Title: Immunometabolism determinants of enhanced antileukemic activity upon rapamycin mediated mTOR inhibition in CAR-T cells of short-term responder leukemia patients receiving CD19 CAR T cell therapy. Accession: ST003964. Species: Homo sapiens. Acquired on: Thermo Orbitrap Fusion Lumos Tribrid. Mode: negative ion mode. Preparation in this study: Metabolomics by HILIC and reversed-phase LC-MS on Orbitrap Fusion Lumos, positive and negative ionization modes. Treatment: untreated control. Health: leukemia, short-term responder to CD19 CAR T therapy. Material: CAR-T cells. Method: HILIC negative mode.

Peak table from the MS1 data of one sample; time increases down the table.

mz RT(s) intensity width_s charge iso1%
302.078 228 7.5e4 46 - -
475.966 228 4.1e4 33 - -
351.076 229 3.9e5 34 1 19
249.021 229 2.6e5 53 1 11
112.981 229 8.3e4 4 - -
303.961 229 7.1e4 35 - -
158.931 229 5.9e4 19 - -
261.942 229 5.3e4 33 - -
130.931 229 1.4e5 83 - -
116.924 229 7.1e4 29 - -
116.925 229 5.9e4 10 - -
415.006 229 4.3e4 50 - -
745.531 230 5.4e4 41 - -
149.945 230 2.1e5 95 - -
767.525 230 7.7e4 49 - -
331.008 230 5.1e4 45 - -
163.040 231 2.8e5 54 - -
222.002 231 2.1e5 52 - -
221.801 231 1.0e5 55 - -
225.796 231 8.8e4 56 - -
458.227 231 6.1e4 42 - -
137.095 231 4.1e5 49 - -
134.865 231 3.0e5 93 - -
164.052 232 1.4e5 46 - -
166.048 232 9.1e4 46 - -
116.934 233 1.4e5 6 - -
105.955 233 8.4e4 82 - -
180.042 233 4.1e4 12 - -
164.054 234 6.0e4 45 - -
785.535 234 4.9e4 40 - -
147.947 235 4.2e5 163 - -
744.528 235 1.9e5 58 - -
163.060 235 1.7e5 48 - -
260.031 235 5.2e4 47 - -
249.063 236 6.1e4 11 - -
136.863 237 1.2e5 93 - -
116.934 237 1.4e5 4 - -
88.015 238 5.3e4 64 - -
91.055 240 5.0e4 54 - -
180.957 241 2.4e5 117 - -
